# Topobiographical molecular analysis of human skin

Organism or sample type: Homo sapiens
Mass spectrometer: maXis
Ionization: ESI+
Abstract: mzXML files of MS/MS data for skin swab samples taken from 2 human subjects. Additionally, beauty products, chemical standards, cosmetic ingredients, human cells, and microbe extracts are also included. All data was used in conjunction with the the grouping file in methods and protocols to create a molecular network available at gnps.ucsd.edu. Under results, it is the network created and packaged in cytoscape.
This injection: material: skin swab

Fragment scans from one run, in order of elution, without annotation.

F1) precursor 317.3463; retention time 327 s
| m/z | rel. int. |
|---|---|
| 294.8766 | 6 |
| 281.2443 | 6 |
| 258.1822 | 6 |
| 251.2303 | 6 |
| 245.2256 | 7 |
| 183.1085 | 6 |
| 179.1750 | 6 |
| 167.1398 | 10 |
| 161.0305 | 6 |
| 150.0612 | 31 |
| 149.0593 | 100 |
| 141.1628 | 6 |
| 130.0952 | 5 |
| 129.0917 | 23 |
| 129.0548 | 9 |
| 127.1101 | 5 |
| 112.0427 | 5 |
| 111.1228 | 6 |
| 111.0453 | 7 |
| 107.0365 | 5 |
| 106.0356 | 13 |
| 105.0335 | 31 |

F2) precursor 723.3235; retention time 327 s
| m/z | rel. int. |
|---|---|
| 707.3568 | 6 |
| 707.3139 | 9 |
| 645.3038 | 15 |
| 458.2998 | 6 |
| 429.2514 | 6 |
| 411.1960 | 5 |
| 410.2115 | 7 |
| 409.2004 | 20 |
| 405.2242 | 5 |
| 345.2005 | 9 |
| 339.2515 | 8 |
| 339.1146 | 11 |
| 338.1059 | 23 |
| 337.1042 | 100 |
| 334.2060 | 5 |
| 330.9450 | 5 |
| 285.1852 | 7 |
| 225.1624 | 12 |
| 141.0707 | 7 |
| 129.0519 | 5 |
| 117.0728 | 6 |
| 107.0900 | 6 |

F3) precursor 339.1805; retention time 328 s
| m/z | rel. int. |
|---|---|
| 339.1765 | 24 |
| 337.1054 | 100 |
| 337.0477 | 4 |
| 297.1364 | 4 |
| 168.0433 | 3 |

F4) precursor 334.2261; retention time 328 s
| m/z | rel. int. |
|---|---|
| 316.2137 | 5 |
| 314.2066 | 4 |
| 313.0658 | 4 |
| 310.0199 | 6 |
| 306.1672 | 5 |
| 299.0669 | 7 |
| 293.0779 | 4 |
| 261.9978 | 5 |
| 227.0237 | 5 |
| 225.0422 | 5 |
| 209.0161 | 4 |
| 188.0595 | 4 |
| 151.0625 | 6 |
| 150.0639 | 23 |
| 149.0592 | 100 |
| 129.0869 | 4 |
| 129.0520 | 7 |
| 106.0884 | 6 |
| 106.0348 | 5 |
| 105.0649 | 5 |
| 105.0341 | 22 |
| 96.9971 | 4 |

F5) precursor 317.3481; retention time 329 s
| m/z | rel. int. |
|---|---|
| 299.1988 | 4 |
| 293.8976 | 5 |
| 280.2324 | 5 |
| 279.2282 | 6 |
| 258.2433 | 4 |
| 251.2303 | 4 |
| 245.2225 | 6 |
| 225.0479 | 4 |
| 223.0659 | 7 |
| 213.0409 | 4 |
| 211.1617 | 6 |
| 205.0955 | 4 |
| 199.1756 | 5 |
| 163.1161 | 4 |
| 151.0676 | 9 |
| 150.0640 | 29 |
| 149.1287 | 5 |
| 149.0602 | 100 |
| 129.0948 | 5 |
| 111.1171 | 7 |
| 106.0366 | 6 |
| 105.0335 | 22 |

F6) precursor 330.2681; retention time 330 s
| m/z | rel. int. |
|---|---|
| 328.0757 | 4 |
| 293.2072 | 7 |
| 278.2123 | 5 |
| 277.2142 | 10 |
| 276.1006 | 6 |
| 272.0292 | 5 |
| 271.1348 | 6 |
| 259.2063 | 7 |
| 219.2106 | 4 |
| 211.1307 | 5 |
| 185.1290 | 5 |
| 150.0635 | 9 |
| 150.0185 | 5 |
| 149.0597 | 100 |
| 141.0919 | 5 |
| 139.1128 | 5 |
| 137.1314 | 4 |
| 127.1100 | 5 |
| 124.1153 | 5 |
| 113.0920 | 5 |
| 111.9774 | 5 |
| 105.0336 | 22 |

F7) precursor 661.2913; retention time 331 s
| m/z | rel. int. |
|---|---|
| 647.3619 | 52 |
| 624.3495 | 65 |
| 623.3348 | 65 |
| 615.3822 | 78 |
| 534.2056 | 76 |
| 455.2618 | 50 |
| 454.2429 | 61 |
| 453.2512 | 100 |
| 415.2286 | 52 |
| 397.2174 | 76 |
| 349.1984 | 85 |
| 337.1063 | 74 |
| 270.8438 | 65 |
| 266.1624 | 50 |
| 231.0860 | 52 |
| 228.1277 | 48 |
| 227.1284 | 72 |
| 193.0149 | 50 |
| 181.1232 | 48 |
| 125.0953 | 59 |
| 117.0901 | 48 |
| 102.0665 | 57 |

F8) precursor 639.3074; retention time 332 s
| m/z | rel. int. |
|---|---|
| 625.2298 | 11 |
| 623.3369 | 10 |
| 622.2893 | 9 |
| 494.1999 | 11 |
| 493.2064 | 19 |
| 453.2469 | 8 |
| 407.1671 | 16 |
| 389.1252 | 8 |
| 365.1567 | 21 |
| 361.2236 | 28 |
| 344.2162 | 18 |
| 343.2130 | 100 |
| 302.2015 | 9 |
| 301.2010 | 45 |
| 279.0825 | 28 |
| 257.1370 | 10 |
| 227.1288 | 13 |
| 215.1285 | 17 |
| 193.0140 | 29 |
| 129.0910 | 69 |
| 129.0541 | 12 |
| 111.0446 | 13 |

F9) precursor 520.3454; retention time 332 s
| m/z | rel. int. |
|---|---|
| 520.3394 | 63 |
| 518.3519 | 6 |
| 517.3146 | 10 |
| 475.7648 | 6 |
| 415.3510 | 7 |
| 360.0330 | 6 |
| 351.2149 | 6 |
| 338.2914 | 6 |
| 337.2680 | 9 |
| 299.0943 | 6 |
| 239.1307 | 6 |
| 227.1288 | 6 |
| 207.1021 | 6 |
| 200.1994 | 6 |
| 185.0779 | 11 |
| 184.0736 | 100 |
| 173.1431 | 6 |
| 163.0720 | 15 |
| 136.0905 | 6 |
| 124.9991 | 25 |
| 105.0344 | 5 |
| 104.1113 | 7 |

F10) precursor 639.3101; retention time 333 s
| m/z | rel. int. |
|---|---|
| 623.2939 | 13 |
| 622.2839 | 17 |
| 621.2903 | 45 |
| 494.2089 | 15 |
| 493.2067 | 30 |
| 476.2018 | 20 |
| 475.1977 | 62 |
| 407.1331 | 10 |
| 389.1274 | 17 |
| 365.1616 | 15 |
| 361.2223 | 13 |
| 343.2102 | 79 |
| 302.2027 | 11 |
| 301.2013 | 31 |
| 262.0759 | 12 |
| 261.0733 | 14 |
| 216.1311 | 19 |
| 215.1291 | 73 |
| 193.0127 | 11 |
| 175.0022 | 17 |
| 129.0914 | 100 |
| 111.0473 | 13 |

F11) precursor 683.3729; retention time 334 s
| m/z | rel. int. |
|---|---|
| 667.3572 | 25 |
| 666.3597 | 57 |
| 665.3519 | 100 |
| 581.2875 | 10 |
| 580.2883 | 35 |
| 579.2826 | 60 |
| 475.1911 | 11 |
| 366.1573 | 15 |
| 365.1561 | 94 |
| 338.0959 | 10 |
| 302.2064 | 12 |
| 301.1997 | 76 |
| 279.0876 | 34 |
| 264.2401 | 11 |
| 261.0698 | 22 |
| 243.0758 | 9 |
| 215.1292 | 25 |
| 193.0121 | 77 |
| 175.0031 | 18 |
| 129.0515 | 13 |
| 111.0418 | 30 |
| 101.0621 | 12 |

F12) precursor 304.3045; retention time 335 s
| m/z | rel. int. |
|---|---|
| 301.1023 | 33 |
| 286.1779 | 38 |
| 259.2247 | 33 |
| 233.0607 | 32 |
| 215.1091 | 33 |
| 212.2352 | 98 |
| 187.0983 | 36 |
| 160.0128 | 30 |
| 153.0952 | 30 |
| 105.0323 | 32 |
| 91.0524 | 100 |

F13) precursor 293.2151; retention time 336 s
| m/z | rel. int. |
|---|---|
| 293.2110 | 100 |
| 291.1883 | 11 |
| 277.2168 | 12 |
| 275.2003 | 21 |
| 257.1915 | 8 |
| 248.1949 | 10 |
| 247.2151 | 8 |
| 235.1047 | 8 |
| 203.9780 | 9 |
| 193.1979 | 8 |
| 179.1511 | 8 |
| 177.1225 | 16 |
| 172.1321 | 8 |
| 165.1332 | 8 |
| 159.1127 | 10 |
| 152.1126 | 12 |
| 151.1125 | 41 |
| 137.1058 | 8 |
| 123.0809 | 10 |
| 119.0841 | 8 |
| 105.0689 | 8 |
| 99.0810 | 8 |

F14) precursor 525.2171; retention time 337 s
| m/z | rel. int. |
|---|---|
| 523.3155 | 71 |
| 509.3515 | 76 |
| 491.3831 | 59 |
| 476.7363 | 59 |
| 441.2489 | 59 |
| 379.1109 | 65 |
| 361.2371 | 59 |
| 357.1751 | 74 |
| 353.1704 | 65 |
| 343.2237 | 62 |
| 341.2303 | 79 |
| 248.0042 | 68 |
| 230.0835 | 68 |
| 221.1341 | 59 |
| 199.1289 | 65 |
| 191.1116 | 100 |
| 184.0513 | 59 |
| 157.0838 | 59 |
| 147.1058 | 68 |
| 139.0776 | 94 |
| 123.1162 | 65 |
| 107.0817 | 68 |

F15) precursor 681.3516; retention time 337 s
| m/z | rel. int. |
|---|---|
| 666.3570 | 34 |
| 665.3537 | 100 |
| 580.2777 | 32 |
| 579.2785 | 59 |
| 475.1906 | 27 |
| 451.2340 | 11 |
| 366.1559 | 13 |
| 365.1551 | 66 |
| 340.1770 | 10 |
| 338.1089 | 12 |
| 337.1064 | 11 |
| 301.2001 | 96 |
| 279.0858 | 36 |
| 262.0732 | 15 |
| 261.0723 | 11 |
| 243.0665 | 10 |
| 215.1272 | 21 |
| 193.0140 | 56 |
| 149.0558 | 12 |
| 129.0550 | 18 |
| 111.0437 | 37 |
| 101.0579 | 11 |

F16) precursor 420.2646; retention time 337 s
| m/z | rel. int. |
|---|---|
| 403.2314 | 15 |
| 344.2161 | 5 |
| 343.2096 | 18 |
| 281.0516 | 3 |
| 275.1494 | 4 |
| 260.1152 | 3 |
| 258.1457 | 3 |
| 257.1390 | 12 |
| 233.1425 | 4 |
| 130.0978 | 6 |
| 129.0909 | 100 |
| 120.0537 | 3 |

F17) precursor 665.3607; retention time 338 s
| m/z | rel. int. |
|---|---|
| 665.3544 | 100 |
| 663.2857 | 9 |
| 662.2836 | 12 |
| 649.3616 | 5 |
| 475.1936 | 14 |
| 472.6693 | 5 |
| 466.2894 | 5 |
| 465.3196 | 7 |
| 419.2866 | 6 |
| 384.2383 | 4 |
| 364.1491 | 4 |
| 341.8773 | 4 |
| 301.2007 | 11 |
| 254.1348 | 5 |
| 251.9936 | 4 |
| 215.1179 | 4 |
| 193.0126 | 8 |
| 175.0000 | 7 |
| 155.1315 | 5 |
| 111.0419 | 6 |
| 101.0603 | 6 |
| 95.0528 | 4 |

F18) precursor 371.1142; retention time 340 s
| m/z | rel. int. |
|---|---|
| 369.3882 | 5 |
| 357.0793 | 6 |
| 356.0799 | 5 |
| 355.0808 | 21 |
| 354.0810 | 75 |
| 267.0615 | 5 |
| 262.0182 | 10 |
| 259.0583 | 5 |
| 227.2021 | 10 |
| 199.0645 | 7 |
| 198.0586 | 16 |
| 183.0671 | 7 |
| 182.0634 | 26 |
| 157.0077 | 6 |
| 156.0207 | 8 |
| 155.0165 | 100 |
| 154.0303 | 6 |
| 135.0996 | 5 |
| 130.0544 | 6 |
| 129.0519 | 7 |
| 109.0203 | 5 |
| 91.0566 | 7 |

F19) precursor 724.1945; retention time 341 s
| m/z | rel. int. |
|---|---|
| 376.0645 | 100 |
| 374.1156 | 4 |
| 373.1083 | 8 |
| 372.1122 | 13 |
| 371.1092 | 77 |
| 367.0991 | 4 |
| 366.1371 | 4 |
| 356.0767 | 5 |
| 355.0861 | 9 |
| 354.0834 | 30 |
| 228.2057 | 5 |
| 182.0647 | 7 |
| 155.0158 | 15 |
| 154.0311 | 3 |
| 134.0943 | 6 |
| 91.0539 | 9 |

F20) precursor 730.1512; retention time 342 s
| m/z | rel. int. |
|---|---|
| 394.0680 | 6 |
| 378.0640 | 12 |
| 377.0668 | 17 |
| 376.1516 | 3 |
| 376.0645 | 100 |
| 365.1537 | 3 |

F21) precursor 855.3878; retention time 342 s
| m/z | rel. int. |
|---|---|
| 855.3758 | 100 |
| 842.0278 | 7 |
| 830.9645 | 8 |
| 769.3066 | 11 |
| 491.2312 | 18 |
| 481.2574 | 7 |
| 406.1507 | 12 |
| 405.1488 | 16 |
| 403.1483 | 7 |
| 365.2196 | 8 |
| 347.1524 | 7 |
| 324.2304 | 7 |
| 304.0937 | 7 |
| 278.1992 | 7 |
| 261.0749 | 12 |
| 207.1163 | 9 |
| 194.0196 | 9 |
| 193.0174 | 12 |
| 175.0002 | 7 |
| 141.0542 | 8 |
| 137.0639 | 10 |
| 133.0621 | 7 |

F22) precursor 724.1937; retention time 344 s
| m/z | rel. int. |
|---|---|
| 394.0786 | 4 |
| 376.0650 | 100 |
| 373.1057 | 13 |
| 372.1119 | 22 |
| 371.1090 | 62 |
| 356.0809 | 3 |
| 355.0853 | 8 |
| 354.0824 | 43 |
| 227.2007 | 6 |
| 198.0558 | 3 |
| 182.0616 | 4 |
| 157.0116 | 3 |
| 155.0148 | 9 |
| 91.0548 | 8 |

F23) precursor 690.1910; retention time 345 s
| m/z | rel. int. |
|---|---|
| 688.2744 | 5 |
| 671.4457 | 4 |
| 658.3697 | 4 |
| 635.3831 | 3 |
| 602.0154 | 3 |
| 501.2224 | 3 |
| 418.0334 | 4 |
| 378.0704 | 4 |
| 376.0662 | 11 |
| 365.1282 | 5 |
| 339.1074 | 10 |
| 338.1071 | 25 |
| 337.2259 | 3 |
| 337.1036 | 100 |
| 336.7973 | 3 |
| 335.1160 | 5 |
| 262.1231 | 3 |
| 227.1942 | 5 |
| 227.1196 | 4 |
| 133.0805 | 3 |
| 130.0997 | 4 |
| 125.0229 | 4 |

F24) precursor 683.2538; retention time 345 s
| m/z | rel. int. |
|---|---|
| 681.4756 | 12 |
| 680.3820 | 32 |
| 539.1554 | 27 |
| 377.0659 | 13 |
| 376.0709 | 26 |
| 367.1484 | 11 |
| 363.1444 | 13 |
| 362.1411 | 100 |
| 354.0769 | 12 |
| 333.1982 | 13 |
| 331.1881 | 13 |
| 331.1439 | 14 |
| 328.1621 | 12 |
| 327.1582 | 24 |
| 315.1210 | 19 |
| 261.0787 | 17 |
| 228.0700 | 12 |
| 184.0445 | 13 |
| 155.0157 | 16 |
| 149.0602 | 29 |
| 136.0838 | 10 |
| 135.0815 | 17 |

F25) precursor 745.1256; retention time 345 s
| m/z | rel. int. |
|---|---|
| 741.3732 | 11 |
| 736.4463 | 25 |
| 732.9664 | 12 |
| 729.3246 | 13 |
| 711.2937 | 17 |
| 625.2302 | 12 |
| 535.2431 | 17 |
| 463.2502 | 11 |
| 436.9454 | 12 |
| 407.1634 | 13 |
| 394.0372 | 14 |
| 393.0301 | 21 |
| 392.0383 | 100 |
| 362.1484 | 13 |
| 349.2018 | 10 |
| 280.0854 | 12 |
| 279.0852 | 25 |
| 261.0747 | 23 |
| 228.2045 | 12 |
| 227.2005 | 34 |
| 193.0145 | 15 |
| 125.0652 | 12 |

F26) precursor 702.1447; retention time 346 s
| m/z | rel. int. |
|---|---|
| 699.9304 | 11 |
| 692.4329 | 8 |
| 691.4083 | 7 |
| 683.2432 | 8 |
| 600.8358 | 5 |
| 494.2145 | 5 |
| 493.2957 | 6 |
| 410.1082 | 5 |
| 378.0616 | 24 |
| 377.0692 | 32 |
| 376.0646 | 100 |
| 373.1487 | 5 |
| 363.1498 | 6 |
| 349.0581 | 18 |
| 329.0887 | 8 |
| 328.0869 | 5 |
| 327.0829 | 16 |
| 265.1707 | 5 |
| 263.1221 | 5 |
| 228.2056 | 5 |
| 227.1965 | 9 |
| 150.0235 | 5 |

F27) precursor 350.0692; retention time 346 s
| m/z | rel. int. |
|---|---|
| 344.9647 | 50 |
| 333.0788 | 43 |
| 308.1017 | 41 |
| 307.0964 | 100 |
| 299.1631 | 45 |
| 286.0568 | 45 |
| 267.1493 | 59 |
| 181.0937 | 64 |
| 179.0900 | 43 |
| 167.0345 | 50 |
| 163.0739 | 55 |
| 151.0968 | 39 |
| 102.9300 | 50 |

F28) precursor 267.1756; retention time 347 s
| m/z | rel. int. |
|---|---|
| 240.0475 | 5 |
| 231.0430 | 13 |
| 228.0418 | 26 |
| 226.0392 | 5 |
| 223.0481 | 6 |
| 222.0437 | 10 |
| 219.0366 | 34 |
| 213.0367 | 6 |
| 211.1084 | 18 |
| 210.0325 | 9 |
| 201.0271 | 5 |
| 192.0197 | 6 |
| 183.0151 | 5 |
| 155.0461 | 30 |
| 150.9868 | 5 |
| 150.0892 | 6 |
| 118.9226 | 5 |
| 109.1012 | 6 |
| 104.9202 | 5 |
| 103.0772 | 5 |
| 102.9231 | 5 |
| 98.9841 | 100 |

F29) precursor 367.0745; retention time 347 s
| m/z | rel. int. |
|---|---|
| 364.0629 | 6 |
| 355.0526 | 7 |
| 349.0649 | 3 |
| 329.0848 | 4 |
| 328.0804 | 22 |
| 327.0785 | 100 |
| 251.0467 | 3 |
| 233.0366 | 3 |
| 228.0947 | 6 |
| 227.0859 | 3 |
| 215.0256 | 6 |
| 168.0545 | 3 |
| 152.0615 | 14 |

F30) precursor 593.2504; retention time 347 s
| m/z | rel. int. |
|---|---|
| 581.9268 | 6 |
| 510.0921 | 5 |
| 387.0529 | 5 |
| 364.2626 | 5 |
| 327.0792 | 12 |
| 315.0950 | 5 |
| 308.1076 | 5 |
| 307.0909 | 6 |
| 295.1667 | 6 |
| 268.1754 | 25 |
| 267.1724 | 100 |
| 265.1748 | 5 |
| 259.1125 | 6 |
| 251.0915 | 7 |
| 227.2015 | 7 |
| 212.1107 | 10 |
| 211.1085 | 53 |
| 184.1322 | 5 |
| 184.0782 | 5 |
| 155.0464 | 17 |
| 109.0659 | 5 |
| 98.9846 | 81 |

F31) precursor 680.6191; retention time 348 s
| m/z | rel. int. |
|---|---|
| 680.6118 | 6 |
| 677.1356 | 18 |
| 526.5776 | 9 |
| 526.0814 | 9 |
| 518.0739 | 8 |
| 517.5743 | 12 |
| 517.0742 | 25 |
| 384.0049 | 7 |
| 372.0474 | 22 |
| 368.0727 | 7 |
| 367.0710 | 5 |
| 364.0443 | 5 |
| 363.0432 | 13 |
| 362.0413 | 5 |
| 354.0371 | 8 |
| 352.0710 | 21 |
| 351.0656 | 74 |
| 350.0636 | 100 |
| 349.0587 | 75 |
| 328.0812 | 8 |
| 327.0760 | 26 |
| 325.0628 | 5 |

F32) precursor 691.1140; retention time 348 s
| m/z | rel. int. |
|---|---|
| 527.0778 | 7 |
| 526.5768 | 15 |
| 526.0889 | 22 |
| 525.5905 | 43 |
| 525.0978 | 48 |
| 478.9747 | 8 |
| 430.9931 | 7 |
| 412.9834 | 9 |
| 399.0088 | 10 |
| 372.9776 | 10 |
| 367.0336 | 10 |
| 366.1390 | 20 |
| 366.0379 | 25 |
| 365.1357 | 71 |
| 365.0338 | 100 |
| 336.9749 | 7 |
| 328.0777 | 10 |
| 322.9756 | 7 |
| 301.0354 | 8 |
| 287.9583 | 10 |
| 233.0316 | 10 |
| 153.0692 | 14 |

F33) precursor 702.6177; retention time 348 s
| m/z | rel. int. |
|---|---|
| 541.0711 | 18 |
| 540.5734 | 46 |
| 540.0729 | 55 |
| 539.5724 | 92 |
| 538.5651 | 14 |
| 517.0827 | 15 |
| 509.0852 | 13 |
| 427.0027 | 33 |
| 383.0138 | 44 |
| 381.0132 | 15 |
| 379.2588 | 13 |
| 378.0594 | 25 |
| 377.0653 | 32 |
| 376.0651 | 100 |
| 372.0457 | 29 |
| 364.0636 | 13 |
| 349.0581 | 25 |
| 327.0762 | 24 |
| 326.0674 | 35 |
| 325.0618 | 26 |
| 233.0375 | 20 |
| 228.0996 | 14 |

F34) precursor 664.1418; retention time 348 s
| m/z | rel. int. |
|---|---|
| 661.4086 | 4 |
| 578.7515 | 4 |
| 510.6015 | 17 |
| 510.1047 | 9 |
| 502.7770 | 4 |
| 457.2957 | 4 |
| 444.0977 | 5 |
| 443.7545 | 4 |
| 366.0801 | 5 |
| 364.0578 | 5 |
| 357.7353 | 4 |
| 338.1090 | 14 |
| 338.0594 | 6 |
| 337.2686 | 4 |
| 337.1793 | 6 |
| 337.1045 | 100 |
| 336.2465 | 5 |
| 335.1956 | 5 |
| 327.0809 | 44 |
| 319.2449 | 4 |
| 129.0564 | 4 |
| 105.0338 | 6 |

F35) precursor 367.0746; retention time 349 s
| m/z | rel. int. |
|---|---|
| 365.1349 | 21 |
| 364.0610 | 9 |
| 355.0574 | 4 |
| 349.0565 | 5 |
| 329.0786 | 6 |
| 328.0806 | 22 |
| 327.0784 | 100 |
| 251.0479 | 3 |
| 243.1066 | 4 |
| 228.0905 | 6 |
| 168.0561 | 4 |
| 155.0172 | 4 |
| 153.0692 | 11 |
| 152.0620 | 10 |

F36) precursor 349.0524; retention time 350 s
| m/z | rel. int. |
|---|---|
| 329.0789 | 92 |
| 303.1591 | 56 |
| 297.1657 | 74 |
| 296.1273 | 51 |
| 271.1773 | 51 |
| 270.1836 | 51 |
| 261.1124 | 100 |
| 261.0523 | 62 |
| 243.1169 | 62 |
| 223.1728 | 56 |
| 213.1104 | 100 |
| 209.1526 | 64 |
| 209.1096 | 62 |
| 196.1113 | 49 |
| 194.1912 | 49 |
| 185.1182 | 49 |
| 167.1114 | 69 |
| 153.0828 | 49 |
| 151.0919 | 64 |
| 141.0706 | 51 |
| 135.0810 | 51 |
| 107.0848 | 51 |

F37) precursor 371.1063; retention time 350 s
| m/z | rel. int. |
|---|---|
| 356.0825 | 9 |
| 355.0896 | 9 |
| 354.0828 | 64 |
| 353.2593 | 5 |
| 352.9418 | 4 |
| 328.0827 | 5 |
| 268.2583 | 3 |
| 247.0775 | 6 |
| 203.0760 | 3 |
| 198.0589 | 11 |
| 182.0644 | 23 |
| 176.9809 | 3 |
| 157.0115 | 3 |
| 155.0164 | 100 |
| 154.0345 | 4 |
| 149.0630 | 4 |
| 130.0469 | 7 |
| 124.0201 | 4 |
| 106.0661 | 6 |
| 91.0525 | 4 |

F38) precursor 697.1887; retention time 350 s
| m/z | rel. int. |
|---|---|
| 695.4595 | 4 |
| 691.4153 | 4 |
| 689.4352 | 4 |
| 376.0637 | 42 |
| 373.1088 | 6 |
| 372.1142 | 7 |
| 371.1103 | 22 |
| 355.0838 | 10 |
| 354.0826 | 24 |
| 349.0555 | 8 |
| 344.1021 | 4 |
| 341.2061 | 4 |
| 328.0809 | 19 |
| 327.0776 | 100 |
| 252.0522 | 4 |
| 251.0474 | 6 |
| 233.0353 | 12 |
| 229.0974 | 5 |
| 227.2001 | 5 |
| 215.0247 | 7 |
| 153.0691 | 6 |
| 91.0537 | 7 |

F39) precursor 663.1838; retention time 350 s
| m/z | rel. int. |
|---|---|
| 653.0291 | 7 |
| 639.3482 | 6 |
| 458.7635 | 6 |
| 454.9941 | 5 |
| 377.0701 | 5 |
| 376.0610 | 6 |
| 365.1415 | 5 |
| 339.2524 | 5 |
| 339.1097 | 7 |
| 338.1062 | 31 |
| 337.2315 | 6 |
| 337.1056 | 100 |
| 334.2261 | 5 |
| 325.6781 | 6 |
| 320.2046 | 5 |
| 283.0182 | 6 |
| 274.1583 | 5 |
| 233.0696 | 5 |
| 227.1994 | 7 |
| 149.0898 | 5 |
| 133.0850 | 6 |
| 119.0841 | 5 |

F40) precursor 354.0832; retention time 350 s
| m/z | rel. int. |
|---|---|
| 354.0813 | 11 |
| 352.1781 | 14 |
| 351.1817 | 4 |
| 337.2717 | 4 |
| 331.1913 | 4 |
| 262.0226 | 4 |
| 227.2215 | 4 |
| 221.1548 | 4 |
| 184.0620 | 5 |
| 183.0639 | 6 |
| 182.0642 | 20 |
| 179.1377 | 4 |
| 157.0087 | 6 |
| 156.0190 | 8 |
| 155.0157 | 100 |
| 154.0336 | 4 |
| 152.0146 | 4 |
| 148.0768 | 4 |
| 121.0535 | 4 |
| 106.0637 | 13 |
| 92.0567 | 7 |
| 91.0548 | 26 |

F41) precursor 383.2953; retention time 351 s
| m/z | rel. int. |
|---|---|
| 367.2869 | 11 |
| 351.6619 | 9 |
| 342.0461 | 8 |
| 327.0780 | 32 |
| 266.0941 | 8 |
| 254.2495 | 27 |
| 238.2262 | 17 |
| 237.2190 | 37 |
| 228.0905 | 8 |
| 219.2120 | 11 |
| 167.9942 | 10 |
| 152.0624 | 11 |
| 148.0781 | 12 |
| 147.0769 | 55 |
| 139.1457 | 8 |
| 135.1173 | 14 |
| 131.0541 | 8 |
| 131.0345 | 9 |
| 130.0499 | 100 |
| 129.0663 | 59 |
| 101.0714 | 9 |
| 99.0402 | 8 |

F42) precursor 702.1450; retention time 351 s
| m/z | rel. int. |
|---|---|
| 700.3951 | 6 |
| 691.9147 | 7 |
| 669.4039 | 5 |
| 552.5898 | 5 |
| 464.9848 | 5 |
| 437.2988 | 5 |
| 394.0694 | 9 |
| 381.8101 | 5 |
| 379.0566 | 7 |
| 378.0624 | 7 |
| 377.0706 | 22 |
| 376.0649 | 100 |
| 372.1060 | 5 |
| 353.1915 | 11 |
| 353.0680 | 8 |
| 351.1745 | 6 |
| 350.0658 | 8 |
| 349.0622 | 20 |
| 281.1583 | 5 |
| 263.1349 | 5 |
| 227.1998 | 12 |
| 133.0897 | 6 |

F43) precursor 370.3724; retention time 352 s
| m/z | rel. int. |
|---|---|
| 370.3688 | 100 |
| 367.1866 | 4 |
| 354.0786 | 5 |
| 327.0787 | 12 |
| 320.0376 | 4 |
| 271.1579 | 4 |
| 235.0773 | 5 |
| 219.0607 | 4 |
| 205.0670 | 5 |
| 192.9880 | 4 |
| 191.0898 | 4 |
| 185.0885 | 4 |
| 155.0190 | 6 |
| 152.1226 | 4 |
| 152.0588 | 10 |
| 147.0745 | 5 |
| 130.0544 | 4 |
| 120.1003 | 4 |
| 105.0364 | 4 |

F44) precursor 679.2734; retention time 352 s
| m/z | rel. int. |
|---|---|
| 656.4379 | 9 |
| 615.3523 | 8 |
| 575.2415 | 9 |
| 470.3162 | 8 |
| 412.2206 | 8 |
| 397.7178 | 10 |
| 386.2439 | 8 |
| 366.1386 | 20 |
| 365.1338 | 67 |
| 365.0069 | 8 |
| 354.1945 | 16 |
| 353.1920 | 100 |
| 338.1104 | 17 |
| 337.1077 | 69 |
| 332.1614 | 8 |
| 317.1802 | 8 |
| 298.0808 | 8 |
| 296.8875 | 8 |
| 247.0534 | 10 |
| 231.1766 | 9 |
| 227.1998 | 21 |
| 119.0884 | 9 |

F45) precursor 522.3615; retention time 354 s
| m/z | rel. int. |
|---|---|
| 522.3560 | 62 |
| 517.3701 | 5 |
| 504.3506 | 8 |
| 367.1296 | 6 |
| 363.1326 | 5 |
| 362.1245 | 7 |
| 361.9519 | 6 |
| 354.1385 | 8 |
| 353.7755 | 6 |
| 339.2818 | 11 |
| 309.1991 | 9 |
| 287.0968 | 6 |
| 285.2369 | 7 |
| 234.9738 | 5 |
| 186.0756 | 5 |
| 185.0741 | 9 |
| 184.0732 | 100 |
| 173.1013 | 7 |
| 153.0755 | 7 |
| 125.0002 | 15 |
| 121.1026 | 6 |
| 74.9990 | 6 |

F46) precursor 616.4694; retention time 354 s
| m/z | rel. int. |
|---|---|
| 616.4650 | 100 |
| 614.4453 | 6 |
| 611.4362 | 12 |
| 610.4305 | 6 |
| 610.0572 | 6 |
| 601.4357 | 6 |
| 600.4383 | 16 |
| 599.5110 | 6 |
| 599.4374 | 56 |
| 583.4966 | 6 |
| 511.3841 | 6 |
| 466.3150 | 6 |
| 459.2774 | 7 |
| 415.2597 | 8 |
| 410.2653 | 6 |
| 385.0688 | 6 |
| 365.1571 | 7 |
| 273.2457 | 9 |
| 229.2188 | 8 |
| 177.1135 | 15 |
| 175.0055 | 8 |
| 109.0660 | 6 |

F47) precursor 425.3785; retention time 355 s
| m/z | rel. int. |
|---|---|
| 423.8222 | 4 |
| 423.3294 | 8 |
| 423.2896 | 4 |
| 423.2609 | 4 |
| 399.1183 | 5 |
| 392.2058 | 5 |
| 367.1637 | 5 |
| 366.1405 | 6 |
| 349.1870 | 4 |
| 324.3236 | 5 |
| 323.3129 | 21 |
| 322.3099 | 100 |
| 277.0100 | 4 |
| 269.7061 | 5 |
| 229.2189 | 4 |
| 222.1376 | 4 |
| 185.1924 | 7 |
| 177.1093 | 4 |
| 171.1163 | 4 |
| 155.1017 | 5 |
| 141.1633 | 10 |
| 89.0619 | 4 |

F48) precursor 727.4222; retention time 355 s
| m/z | rel. int. |
|---|---|
| 724.6035 | 8 |
| 723.4242 | 7 |
| 580.2448 | 7 |
| 512.7314 | 10 |
| 501.1067 | 7 |
| 386.2685 | 50 |
| 385.2678 | 100 |
| 382.2298 | 7 |
| 381.1771 | 7 |
| 381.1026 | 22 |
| 377.2281 | 7 |
| 329.1606 | 7 |
| 325.2945 | 8 |
| 322.2073 | 7 |
| 304.1145 | 8 |
| 239.9059 | 7 |
| 196.0927 | 16 |
| 195.0761 | 9 |
| 167.1038 | 7 |
| 163.1099 | 10 |
| 162.0943 | 8 |
| 138.0909 | 14 |

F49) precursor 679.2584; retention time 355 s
| m/z | rel. int. |
|---|---|
| 675.4772 | 7 |
| 665.9260 | 6 |
| 621.3937 | 6 |
| 558.8186 | 6 |
| 511.8045 | 7 |
| 495.3421 | 6 |
| 471.3299 | 6 |
| 442.2227 | 6 |
| 420.7614 | 7 |
| 366.1359 | 11 |
| 365.1335 | 48 |
| 356.3566 | 6 |
| 349.1684 | 7 |
| 338.1035 | 13 |
| 337.1043 | 100 |
| 335.1721 | 5 |
| 310.3033 | 5 |
| 240.1585 | 7 |
| 213.1163 | 5 |
| 179.0021 | 6 |
| 174.9949 | 5 |
| 147.0504 | 6 |

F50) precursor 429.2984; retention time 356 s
| m/z | rel. int. |
|---|---|
| 429.2934 | 100 |
| 427.3736 | 10 |
| 427.1053 | 12 |
| 426.6998 | 8 |
| 426.1743 | 6 |
| 410.9421 | 5 |
| 410.2290 | 5 |
| 406.1760 | 5 |
| 385.2014 | 6 |
| 367.2991 | 6 |
| 301.1160 | 7 |
| 277.1341 | 5 |
| 277.0035 | 7 |
| 232.9909 | 6 |
| 219.9415 | 5 |
| 196.0924 | 10 |
| 183.1328 | 5 |
| 172.9339 | 5 |
| 165.0899 | 7 |
| 140.9952 | 6 |
| 138.0879 | 6 |
| 125.0919 | 6 |

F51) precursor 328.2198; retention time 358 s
| m/z | rel. int. |
|---|---|
| 304.2951 | 27 |
| 294.0887 | 29 |
| 283.0788 | 33 |
| 271.0795 | 28 |
| 242.0140 | 29 |
| 238.1602 | 35 |
| 229.1047 | 27 |
| 228.0880 | 56 |
| 227.1319 | 29 |
| 215.0276 | 49 |
| 199.0955 | 31 |
| 170.0648 | 26 |
| 169.0592 | 53 |
| 168.0547 | 27 |
| 163.0781 | 32 |
| 154.0759 | 27 |
| 153.0682 | 37 |
| 152.0609 | 100 |
| 126.9825 | 27 |
| 115.0553 | 28 |
| 113.0594 | 32 |
| 96.0888 | 27 |

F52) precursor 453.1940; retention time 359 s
| m/z | rel. int. |
|---|---|
| 435.3016 | 45 |
| 370.1032 | 38 |
| 353.2635 | 40 |
| 317.1067 | 42 |
| 303.2693 | 37 |
| 277.0036 | 43 |
| 263.1544 | 40 |
| 243.1163 | 35 |
| 241.0222 | 53 |
| 233.1895 | 88 |
| 209.7629 | 38 |
| 209.1529 | 43 |
| 199.1235 | 45 |
| 188.1032 | 43 |
| 179.1034 | 37 |
| 166.0852 | 42 |
| 165.0911 | 63 |
| 149.1312 | 35 |
| 133.0852 | 35 |
| 121.0662 | 100 |
| 111.0789 | 35 |
| 109.0951 | 37 |

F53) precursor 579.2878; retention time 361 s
| m/z | rel. int. |
|---|---|
| 577.1332 | 34 |
| 561.2648 | 11 |
| 558.3444 | 22 |
| 476.1971 | 13 |
| 475.1917 | 40 |
| 431.2586 | 21 |
| 430.2506 | 40 |
| 429.2448 | 14 |
| 407.1347 | 19 |
| 365.1371 | 22 |
| 344.2158 | 37 |
| 343.2124 | 21 |
| 303.2092 | 11 |
| 302.2057 | 28 |
| 301.1999 | 100 |
| 261.0703 | 14 |
| 215.1291 | 24 |
| 149.0271 | 17 |
| 133.0920 | 10 |
| 129.0912 | 24 |
| 111.0434 | 27 |
| 101.0598 | 17 |

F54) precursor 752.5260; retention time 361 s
| m/z | rel. int. |
|---|---|
| 736.4949 | 52 |
| 735.4887 | 100 |
| 594.2456 | 48 |
| 523.2838 | 43 |
| 469.2648 | 43 |
| 423.2406 | 54 |
| 365.1409 | 85 |
| 353.2204 | 43 |
| 312.9567 | 46 |
| 302.2176 | 43 |
| 301.1609 | 43 |
| 292.2095 | 52 |
| 289.0945 | 43 |
| 275.1469 | 54 |
| 191.1035 | 46 |
| 175.1186 | 57 |
| 163.1110 | 61 |
| 156.0937 | 48 |
| 143.0898 | 46 |
| 133.0869 | 85 |
| 131.0858 | 52 |
| 121.0614 | 43 |

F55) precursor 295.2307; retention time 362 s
| m/z | rel. int. |
|---|---|
| 295.2321 | 18 |
| 278.2177 | 12 |
| 277.2173 | 76 |
| 259.1286 | 10 |
| 257.2469 | 12 |
| 241.1949 | 10 |
| 235.1700 | 17 |
| 221.1500 | 15 |
| 221.1175 | 11 |
| 197.0101 | 11 |
| 180.1465 | 22 |
| 179.1429 | 100 |
| 171.1186 | 13 |
| 161.1305 | 15 |
| 159.1197 | 13 |
| 153.9944 | 12 |
| 153.1264 | 15 |
| 137.0942 | 11 |
| 121.1022 | 35 |
| 107.0861 | 9 |
| 99.0815 | 18 |
| 97.0637 | 9 |

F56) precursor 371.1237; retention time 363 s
| m/z | rel. int. |
|---|---|
| 369.4244 | 5 |
| 369.2696 | 6 |
| 369.1445 | 9 |
| 368.1409 | 5 |
| 359.0320 | 5 |
| 313.0550 | 9 |
| 310.0953 | 8 |
| 309.0947 | 9 |
| 308.1013 | 5 |
| 293.0273 | 6 |
| 271.9992 | 4 |
| 256.0175 | 5 |
| 237.0086 | 7 |
| 209.0090 | 6 |
| 186.0038 | 5 |
| 169.0110 | 4 |
| 164.0744 | 6 |
| 163.0750 | 100 |
| 145.0657 | 4 |
| 130.9788 | 4 |
| 106.0380 | 6 |
| 105.0330 | 83 |

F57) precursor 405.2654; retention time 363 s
| m/z | rel. int. |
|---|---|
| 405.2613 | 100 |
| 403.1802 | 9 |
| 369.2619 | 10 |
| 367.1411 | 7 |
| 366.1358 | 14 |
| 365.1370 | 23 |
| 333.1585 | 8 |
| 301.1021 | 10 |
| 254.2487 | 8 |
| 243.0587 | 6 |
| 233.1243 | 11 |
| 201.0356 | 8 |
| 164.0782 | 16 |
| 163.0759 | 48 |
| 149.0607 | 9 |
| 107.0838 | 8 |
| 105.0345 | 11 |

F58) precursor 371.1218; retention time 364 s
| m/z | rel. int. |
|---|---|
| 369.1465 | 14 |
| 368.4298 | 7 |
| 341.0340 | 9 |
| 311.0951 | 11 |
| 310.0978 | 12 |
| 309.0884 | 7 |
| 295.0495 | 9 |
| 294.0370 | 9 |
| 277.0164 | 7 |
| 268.2680 | 10 |
| 263.9933 | 8 |
| 226.0093 | 7 |
| 214.9835 | 8 |
| 209.0280 | 12 |
| 191.1418 | 7 |
| 165.0167 | 7 |
| 164.0786 | 22 |
| 163.0754 | 100 |
| 131.9909 | 7 |
| 106.0719 | 7 |
| 106.0380 | 10 |
| 105.0334 | 90 |

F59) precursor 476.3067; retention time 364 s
| m/z | rel. int. |
|---|---|
| 403.2191 | 8 |
| 325.1616 | 5 |
| 323.1655 | 18 |
| 310.2036 | 8 |
| 309.2067 | 21 |
| 307.1556 | 5 |
| 305.1504 | 5 |
| 253.1411 | 13 |
| 235.1332 | 8 |
| 217.1022 | 5 |
| 192.1098 | 17 |
| 191.1065 | 100 |
| 173.0942 | 13 |
| 163.0718 | 7 |
| 136.0844 | 5 |
| 135.0819 | 29 |
| 134.0435 | 5 |
| 133.1102 | 5 |
| 133.0666 | 5 |
| 120.0889 | 5 |
| 107.0483 | 18 |
| 105.0689 | 5 |

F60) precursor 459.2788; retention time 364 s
| m/z | rel. int. |
|---|---|
| 415.0755 | 8 |
| 338.0456 | 9 |
| 324.1621 | 11 |
| 323.1628 | 10 |
| 316.0042 | 8 |
| 310.2102 | 6 |
| 310.0520 | 10 |
| 309.2014 | 26 |
| 265.1790 | 7 |
| 235.1323 | 13 |
| 200.0923 | 6 |
| 192.1100 | 29 |
| 191.1060 | 100 |
| 184.0943 | 6 |
| 163.0759 | 16 |
| 135.0797 | 27 |
| 130.0497 | 5 |
| 118.0872 | 5 |
| 117.0675 | 7 |
| 107.0488 | 13 |
| 105.0709 | 6 |
| 105.0321 | 12 |

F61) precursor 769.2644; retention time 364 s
| m/z | rel. int. |
|---|---|
| 766.4230 | 9 |
| 548.6986 | 9 |
| 518.7452 | 8 |
| 485.2649 | 8 |
| 479.1528 | 10 |
| 445.1175 | 27 |
| 437.7476 | 9 |
| 429.1070 | 12 |
| 428.1075 | 48 |
| 427.1048 | 100 |
| 381.0954 | 11 |
| 365.1292 | 10 |
| 323.0775 | 13 |
| 305.0696 | 8 |
| 212.1304 | 10 |
| 197.0035 | 9 |
| 179.0015 | 10 |
| 164.0798 | 8 |
| 163.0702 | 14 |
| 163.0296 | 8 |
| 123.0831 | 10 |
| 105.0302 | 15 |

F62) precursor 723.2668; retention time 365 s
| m/z | rel. int. |
|---|---|
| 553.1876 | 5 |
| 547.7072 | 3 |
| 515.2509 | 3 |
| 383.1108 | 17 |
| 382.1099 | 34 |
| 381.1093 | 100 |
| 379.1531 | 5 |
| 366.1332 | 4 |
| 365.1302 | 6 |
| 163.0721 | 5 |

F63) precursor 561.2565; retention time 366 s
| m/z | rel. int. |
|---|---|
| 545.3376 | 12 |
| 525.3912 | 14 |
| 503.1385 | 14 |
| 400.1094 | 12 |
| 399.1190 | 18 |
| 392.1692 | 18 |
| 391.1777 | 27 |
| 390.6777 | 74 |
| 390.1771 | 100 |
| 381.0966 | 14 |
| 365.1366 | 21 |
| 363.1366 | 15 |
| 362.1284 | 51 |
| 355.1179 | 27 |
| 341.0998 | 10 |
| 338.1123 | 12 |
| 337.1082 | 48 |
| 299.0559 | 18 |
| 281.0469 | 19 |
| 164.0802 | 19 |
| 163.0782 | 24 |
| 105.0326 | 27 |
